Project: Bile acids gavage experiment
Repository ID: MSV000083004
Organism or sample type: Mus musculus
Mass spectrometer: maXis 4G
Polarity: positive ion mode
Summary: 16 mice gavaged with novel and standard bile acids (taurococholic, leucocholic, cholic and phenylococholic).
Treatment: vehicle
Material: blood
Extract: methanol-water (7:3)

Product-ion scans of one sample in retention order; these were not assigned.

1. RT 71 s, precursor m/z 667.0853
# strong, >15%
622.0276
# weak, <15%
136.0572	179.0544	185.0406	231.0514	348.8970	358.9574	384.7712	415.8947	539.9933	621.8269	623.0219

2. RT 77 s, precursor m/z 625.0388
# strong, >15%
622.0283	623.0318
# weak, <15%
393.9694	415.9654	455.9872	475.9947	477.9882	540.0059	541.0040	558.0241

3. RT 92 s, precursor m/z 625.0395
# strong, >15%
622.0278	623.0322
# weak, <15%
393.9669	413.9752	415.9690	455.9889	475.9966	477.9888	540.0078	541.0085	558.0136

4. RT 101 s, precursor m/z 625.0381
# strong, >15%
540.0070	622.0281	623.0294
# weak, <15%
289.9441	331.9543	351.9625	393.9697	415.9742	455.9844	475.9927	477.9904	541.0077	558.0205

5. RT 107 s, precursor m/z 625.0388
# strong, >15%
540.0017	622.0276	623.0295
# weak, <15%
393.9724	413.9730	455.9903	475.9909	477.9858	541.0097	558.0139

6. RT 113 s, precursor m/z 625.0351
# strong, >15%
622.0275	623.0288
# weak, <15%
393.9702	413.9735	415.9704	475.9912	477.9838	540.0023	541.0110	558.0155

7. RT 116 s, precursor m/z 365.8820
# strong, >15%
188.9230	232.8671	249.8692	268.8897	285.8929
# weak, <15%
136.0640	153.9125	169.9066	180.9096	211.9171	215.8626	229.9298	242.8625	250.8790	266.8865	267.8827	283.8739	286.9032

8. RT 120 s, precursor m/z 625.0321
# strong, >15%
622.0272	623.0306
# weak, <15%
331.9531	393.9684	413.9762	455.9829	475.9933	477.9855	540.0033	541.0082	558.0184

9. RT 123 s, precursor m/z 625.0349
# strong, >15%
622.0268	623.0285
# weak, <15%
331.9535	393.9712	413.9756	415.9680	455.9862	475.9894	477.9849	540.0065	541.0010	558.0216

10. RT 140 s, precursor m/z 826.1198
# strong, >15%
188.0711	205.0995	622.0250
# weak, <15%
130.0715	144.0796	189.0792	227.0743	544.1561	561.8971	573.0018	621.9521	623.0323	624.0522

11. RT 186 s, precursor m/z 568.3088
# strong, >15%
173.1277	185.1638	204.1354	213.1582	390.2054
# weak, <15%
86.0975	186.1272	186.1651	201.1308	214.1737	244.1336	274.0948	287.1428	300.1949	391.2249	461.2444	468.8821	532.2904

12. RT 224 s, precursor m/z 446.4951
# strong, >15%
110.0742	129.1020	143.1198	155.1184	159.0903	166.0581	204.1358	205.1367	216.1313	220.1064	237.1326	390.2161
# weak, <15%
86.0992	130.0679	147.1140	238.1335	251.1520	350.2161

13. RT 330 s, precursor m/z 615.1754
# strong, >15%
462.2672	615.1809
# weak, <15%
103.0550	148.0054	175.0320	227.1479	325.1150	335.2445	337.2495	354.1422	393.2430	411.2473	463.2665	479.2629	480.2797	500.2437	556.1643	557.1799

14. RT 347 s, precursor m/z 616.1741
# strong, >15%
557.1624	558.1631	616.1758
# weak, <15%
337.2473	393.2325	395.2551	462.2643	498.1475	502.2566	536.2610	555.1679	556.1783	559.1642	614.1797

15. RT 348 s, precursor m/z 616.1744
# strong, >15%
557.1614	616.1761
# weak, <15%
498.1506	543.1464	555.1663	556.1714	558.1648	559.1662	614.1796

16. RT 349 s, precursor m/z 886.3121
# strong, >15%
616.1751	617.1836	618.1510
# weak, <15%
110.0697	111.0730	130.0627	183.1449	184.0751	197.1360	226.1219	229.1529	260.1026	281.1013	383.1741	547.2406	557.0836	560.2723	644.0134

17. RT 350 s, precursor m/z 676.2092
# strong, >15%
616.1769	617.1697
# weak, <15%
91.0445	111.0854	136.0733	174.1357	178.1026	233.0824	276.1546	521.1444	543.1839	554.4953	557.1531	594.1786	616.1090	618.1727	619.0758	656.1652

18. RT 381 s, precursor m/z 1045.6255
# strong, >15%
184.0729	520.3378	521.3398	542.3171	543.3250	544.3377
# weak, <15%
133.0959	204.0876	522.3555	524.2703	526.2940	545.3381	546.2531	548.2496	566.3158	568.3354	569.3278	570.3348

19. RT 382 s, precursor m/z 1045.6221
# strong, >15%
520.3372	521.3403	542.3210
# weak, <15%
104.1084	184.0723	483.2438	522.3440	523.3443	543.3256	544.3344	545.3388	1041.6752	1042.6780

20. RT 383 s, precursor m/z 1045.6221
# strong, >15%
520.3362	521.3416	522.3437	542.3217	544.3368
# weak, <15%
104.1086	184.0736	185.0749	502.3320	523.3472	543.3176	545.3425	568.3472	1040.6694	1041.6862	1042.6871	1043.6990

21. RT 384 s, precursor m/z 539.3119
# strong, >15%
104.1078	483.2462
# weak, <15%
146.9813	184.0722	337.2720	484.2463

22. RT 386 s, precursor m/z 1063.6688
# strong, >15%
104.1079	520.3358	521.3485	542.3199	543.3209	544.3383	545.3350	566.3186	1063.6631
# weak, <15%
105.1075	184.0716	483.2376	483.2617	502.3314	522.3466	568.3362	590.3296	1061.6465

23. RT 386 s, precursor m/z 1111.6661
# strong, >15%
104.1095	184.0752	520.3379	521.3418	542.3182	543.3187	544.3355	545.3397	566.3203	567.3237	568.3375	590.3197
# weak, <15%
104.0880	105.1109	569.3284	591.3213	984.0480	1109.6444

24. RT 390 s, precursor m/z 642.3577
# strong, >15%
152.0701	170.0833	184.0719	188.0885	339.2870	340.2951	540.3065	542.2563	558.3180
# weak, <15%
122.0578	153.0738	155.0117	206.1019	220.0338	283.0129	294.0740	543.2643	559.3162

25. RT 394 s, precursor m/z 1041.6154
# strong, >15%
496.3364	497.3409	518.3213
# weak, <15%
104.1078	184.0720	478.3270	498.3416	519.3218	546.3516

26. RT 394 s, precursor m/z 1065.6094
# strong, >15%
496.3365	497.3382	518.3170	519.3180
# weak, <15%
104.1074	184.0751	459.2475	498.3477	520.3226	546.2753	568.3340	570.3574

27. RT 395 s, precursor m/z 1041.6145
# strong, >15%
496.3367	497.3397
# weak, <15%
104.1069	184.0728	498.3465	518.3187	519.3246	546.3528	547.3620

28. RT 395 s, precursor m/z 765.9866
# strong, >15%
518.3195	519.3233
# weak, <15%
104.1072	105.1117	184.0756	459.2444	496.3360	520.3268

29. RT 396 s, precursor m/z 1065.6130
# strong, >15%
496.3368	497.3372	518.3193
# weak, <15%
104.1084	184.0733	459.2441	478.3198	498.3471	519.3191	520.3269	568.3347	569.3254	1063.6683

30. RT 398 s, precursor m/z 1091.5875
# strong, >15%
104.1072	496.3367	497.3430	518.3185
# weak, <15%
184.0714	337.2843	498.3426	519.3136	522.3685	528.2622	543.2490	544.2715	544.3372	545.3391	546.2875	546.3602	547.3615	568.3348

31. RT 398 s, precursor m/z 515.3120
# strong, >15%
104.1074	459.2462
# weak, <15%
86.1003	146.9820	313.2727	460.2484

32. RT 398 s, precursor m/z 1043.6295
# strong, >15%
104.1088	496.3354	497.3425	518.3168
# weak, <15%
104.0681	184.0510	184.0712	459.2375	478.3164	498.3468	503.1363	519.3267	522.3554	523.3409	544.3408	546.3469	643.1851	1039.6758

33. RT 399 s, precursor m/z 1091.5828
# strong, >15%
184.0740	496.3375	497.3420	518.3149
# weak, <15%
104.1107	144.0715	261.0683	287.2345	498.3428	519.3252	522.3494	544.3292	545.3411	546.3041	546.3684	547.2790	677.4219	946.0446

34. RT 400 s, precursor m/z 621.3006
# strong, >15%
133.1003	148.0041	184.0721	189.1633	455.9857	475.9982	477.9903	502.2450	540.0072	558.0124
# weak, <15%
97.0663	155.0108	287.9464	335.0746	393.9743	395.2527	503.2627	521.2648

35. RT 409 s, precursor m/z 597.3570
# strong, >15%
184.0740	208.0641	337.2516	462.2655
# weak, <15%
126.0242	185.0761	199.1468	209.1307	213.1625	225.1617	227.1406	241.1509	295.2396	319.2376	335.2326	338.2574	463.2665	464.2658

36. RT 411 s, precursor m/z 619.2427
# strong, >15%
148.0055	184.0735	393.9685	455.9814	475.9679	475.9907	484.2513	485.2502	502.2624	520.2661	538.2816	540.0030	558.0204	616.1736
# weak, <15%
331.9502	349.2353	503.2656	522.2775

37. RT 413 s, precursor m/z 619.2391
# strong, >15%
148.0037	184.0705	393.9710	395.2453	396.2524	413.9661	477.9838	484.2401	485.2457	502.2605	520.2696	540.0057	558.0082	616.1661
# weak, <15%
331.9564	455.9968	476.0011	521.2774

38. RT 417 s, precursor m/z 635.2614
# strong, >15%
184.0714	520.2673
# weak, <15%
121.0644	148.0018	185.0789	239.1364	395.2522	396.2584	484.2475	502.2576	503.2722	504.2619	518.2523	521.2781	536.2328	536.2587	540.2614	542.2391

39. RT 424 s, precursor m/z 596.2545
# strong, >15%
184.0721	337.2487	462.2640
# weak, <15%
126.0210	159.1155	185.0764	185.1259	199.1500	208.0643	209.1369	213.1611	227.1433	228.1489	241.1941	319.2426	338.2522	352.1543	463.2711

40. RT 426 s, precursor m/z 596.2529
# strong, >15%
126.0211	184.0733	208.0631	227.1409	319.2434	337.2516	462.2650	463.2706
# weak, <15%
159.1186	185.0743	185.1342	199.1551	209.1328	213.1619	225.1617	227.1840	338.2518	478.2658

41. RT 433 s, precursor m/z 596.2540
# strong, >15%
126.0241	184.0706	199.1503	208.0651	209.1350	225.1667	227.1416	319.2412	337.2510	338.2517	462.2621	463.2721
# weak, <15%
213.1650	227.1792	317.2234	335.2322	464.2756	487.2797

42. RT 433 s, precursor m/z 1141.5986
# strong, >15%
104.1072	524.3691	525.3724	546.3571	547.3498	1061.6514
# weak, <15%
138.0585	207.2067	410.0842	526.3671	548.3397	1062.6423	1063.6530	1070.6661	1071.7246	1137.7159	1139.5361	1141.6010

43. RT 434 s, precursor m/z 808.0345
# strong, >15%
546.3538	547.3541
# weak, <15%
104.1099	184.0707	487.2685	524.3677	546.2637	548.3210	548.3574	806.4930

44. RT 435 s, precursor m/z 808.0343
# strong, >15%
184.0738	546.3516	547.3492	548.3553
# weak, <15%
104.1086	113.0592	113.1341	187.0843	305.2174	487.2950	489.2701	524.3471	644.9565	720.1469	720.3035	763.4736	805.5367	806.4919

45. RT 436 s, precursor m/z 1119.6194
# strong, >15%
524.3683	525.3696	546.3475
# weak, <15%
104.1058	138.0612	184.0931	524.2997	526.3636	528.0788	547.3437

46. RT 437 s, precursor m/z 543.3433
# strong, >15%
104.1076	487.2765
# weak, <15%
86.0985	105.1111	146.9821	341.3004	488.2795

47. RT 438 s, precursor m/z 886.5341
# strong, >15%
184.0734	185.0777	546.3511
# weak, <15%
104.1067	133.0951	181.0835	213.1017	237.1176	284.9896	395.1919	437.2089	471.3043	487.2780	840.1911	869.5053	882.5136	884.5196	884.5919

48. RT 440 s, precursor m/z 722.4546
# strong, >15%
184.0724
# weak, <15%
149.0130	173.0114	185.0747	242.8508	307.9875	339.2950	347.1874	353.8501	390.2663	496.3562	540.2070	572.1930	599.3103	684.1639

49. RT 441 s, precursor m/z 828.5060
# strong, >15%
184.0730	185.0760
# weak, <15%
104.0948	120.0792	136.0825	159.0674	173.0150	183.0627	187.1086	296.9039	300.1624	319.1334	478.2990	540.2322	546.3564	662.2214	764.3528	812.5034

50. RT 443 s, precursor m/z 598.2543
# strong, >15%
126.0226	171.1137	184.0707	208.0631	319.2352	337.2523	462.2628	463.2626
# weak, <15%
115.0406	133.0822	209.1345	223.1451	227.1409	248.0894	338.2599	341.2984	354.1692	464.2735

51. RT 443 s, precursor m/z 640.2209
# strong, >15%
184.0726	185.0756	542.2491
# weak, <15%
143.0156	179.0656	209.0756	249.1091	317.2050	332.2264	513.2963	543.2552	544.2064	622.0217	638.3984

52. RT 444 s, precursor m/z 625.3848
# strong, >15%
184.0731	622.0292
# weak, <15%
86.0974	124.9992	140.0693	185.0768	475.9979	477.9890	540.0035	623.0419

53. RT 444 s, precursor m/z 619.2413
# strong, >15%
148.0040	184.0740	264.9869	337.2444	393.9696	395.2545	413.9654	415.9556	455.9867	457.9885	477.9908	484.2477	502.2352	502.2731	520.2615	540.0041	558.0142	617.1702

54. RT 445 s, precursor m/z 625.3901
# strong, >15%
184.0726	622.0280
# weak, <15%
125.0009	185.0731	540.0007	623.0303

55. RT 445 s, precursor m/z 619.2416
# strong, >15%
148.0039	184.0685	289.9531	309.1388	393.9678	395.2476	413.9705	475.9962	477.9766	479.3343	480.3404	484.2529	502.2490	520.2593	521.2632	538.2739	539.9999	558.0127

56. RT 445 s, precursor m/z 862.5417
# strong, >15%
184.0722
# weak, <15%
147.0836	185.0752	203.1780	219.1710	252.1400	259.1685	333.1553	423.9104	569.3201	822.4341	862.5350

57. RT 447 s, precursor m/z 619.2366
# strong, >15%
148.0018	184.0721	274.9345	377.2334	395.2462	435.9823	464.2583	477.9913	484.2547	485.2529	502.2556	503.2738	519.2518	520.2699	539.9997	558.0049	616.1960	617.1838

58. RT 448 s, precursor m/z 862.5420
# strong, >15%
184.0720
# weak, <15%
121.0715	175.1433	185.0751	191.1137	207.9725	261.1931	265.1591	269.2314	478.2970	484.2212	553.2646	604.1153	663.2993	730.3851	807.4011	845.5152	862.5438

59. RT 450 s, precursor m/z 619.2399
# strong, >15%
148.0045	184.0743	331.9516	393.9688	395.2475	415.9662	455.9911	477.9862	484.2440	502.2599	503.2700	520.2677	521.2725	540.0047	557.1597	558.0242	558.1635	616.1711

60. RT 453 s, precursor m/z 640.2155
# strong, >15%
184.0734	185.0754	542.2480	543.2526
# weak, <15%
125.0558	138.0597	179.0711	313.1482	400.2325	411.8434	414.7879	520.2727	523.2829	524.2699	542.1959	544.2532	544.3203	558.2266

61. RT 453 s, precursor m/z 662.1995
# strong, >15%
184.0729	185.0729	542.2475
# weak, <15%
125.0006	175.0335	175.1340	177.1230	184.8849	283.1609	314.9906	412.1989	463.3299	543.2505	544.2482	601.3278	622.0254	644.5499	659.4067

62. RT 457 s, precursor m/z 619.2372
# strong, >15%
184.0731	477.9798	540.0016
# weak, <15%
123.1068	124.9985	148.0007	184.0409	289.9446	329.9565	351.9626	377.2425	393.9696	395.2481	484.2524	502.2640	520.2685	541.0079	558.0054

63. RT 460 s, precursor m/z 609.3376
# strong, >15%
184.0715	609.3380
# weak, <15%
95.0863	121.0613	126.0259	133.1038	145.0816	175.1519	185.0732	210.1193	264.1575	289.1594	295.1076	337.2560	453.2778	462.2724

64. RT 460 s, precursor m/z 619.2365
# strong, >15%
184.0730
# weak, <15%
148.0070	177.1136	395.2518	475.9920	477.9965	484.2454	485.2556	502.2660	520.2701	540.0143	541.0018	558.0190

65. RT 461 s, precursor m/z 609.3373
# strong, >15%
609.3382
# weak, <15%
87.0479	135.1183	140.0733	157.0886	162.0972	163.0867	178.1299	184.0729	208.0523	252.0743	293.1683	337.2502	341.3071	366.2997	373.2057	462.2650	467.3792

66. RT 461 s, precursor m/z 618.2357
# strong, >15%
148.0042	184.0739
# weak, <15%
86.0977	90.9782	109.1021	185.0757	191.9712	208.0616	309.9448	361.2588	395.2518	396.2491	415.9680	484.2433	502.2549	503.2654	520.2749	540.0019

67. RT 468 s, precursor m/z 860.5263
# strong, >15%
184.0739
# weak, <15%
89.0618	104.1130	131.0685	134.9948	137.0992	185.0755	226.9543	425.2267	441.3055	478.3267	719.5411	722.1647	730.1181	842.5082	844.4827	844.5400	860.5305

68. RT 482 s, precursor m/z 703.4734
# strong, >15%
184.0725
# weak, <15%
80.0543	85.0658	89.0624	127.0764	140.0789	145.1046	147.1054	191.0646	199.0919	229.1685	259.0896	260.1639	303.0772	357.1353	391.2499	462.8230	578.3762

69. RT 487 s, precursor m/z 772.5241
# strong, >15%
184.0714
# weak, <15%
87.0448	133.0852	159.1415	173.1294	185.0719	193.0845	209.0713	221.1451	243.0826	341.3259	365.2357	367.2690	377.0025	427.9409	430.9320	434.2191	680.9856

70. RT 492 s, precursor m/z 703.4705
# strong, >15%
184.0717	373.2117	374.2078	703.4635
# weak, <15%
137.0543	147.1012	235.1475	292.1450	299.1842	337.2198	341.3168	343.1357	367.1879	375.2006	459.2762	511.2744	517.3639	518.4032

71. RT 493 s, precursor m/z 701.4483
# strong, >15%
184.0722	373.2103	374.2093
# weak, <15%
97.1045	146.9796	181.0838	242.1007	325.1671	335.2150	336.2210	364.2314	371.1575	375.2135	392.2518	451.2767	517.3884	538.2507	699.3188

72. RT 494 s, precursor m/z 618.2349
# strong, >15%
109.0991	148.0063	184.0709	193.0772	289.0579	289.9361	337.2533	373.1904	393.9632	395.2397	475.9728	484.2486	495.2489	502.2667	520.2697	540.0030	557.1666	558.0050

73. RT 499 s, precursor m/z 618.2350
# strong, >15%
99.9816	105.9853	148.0038	169.0822	184.0725	267.2705	349.2144	360.2756	413.9702	415.9708	447.3730	477.9804	484.2443	502.2610	506.3609	521.2734	540.0058	558.0013

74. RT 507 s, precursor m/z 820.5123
# strong, >15%
133.0872	184.0724
# weak, <15%
147.0914	177.1111	191.1267	205.0466	213.1043	237.1644	268.9614	271.9883	299.2781	307.2064	335.0607	507.3523	619.3562	638.4414	649.0123	761.4388
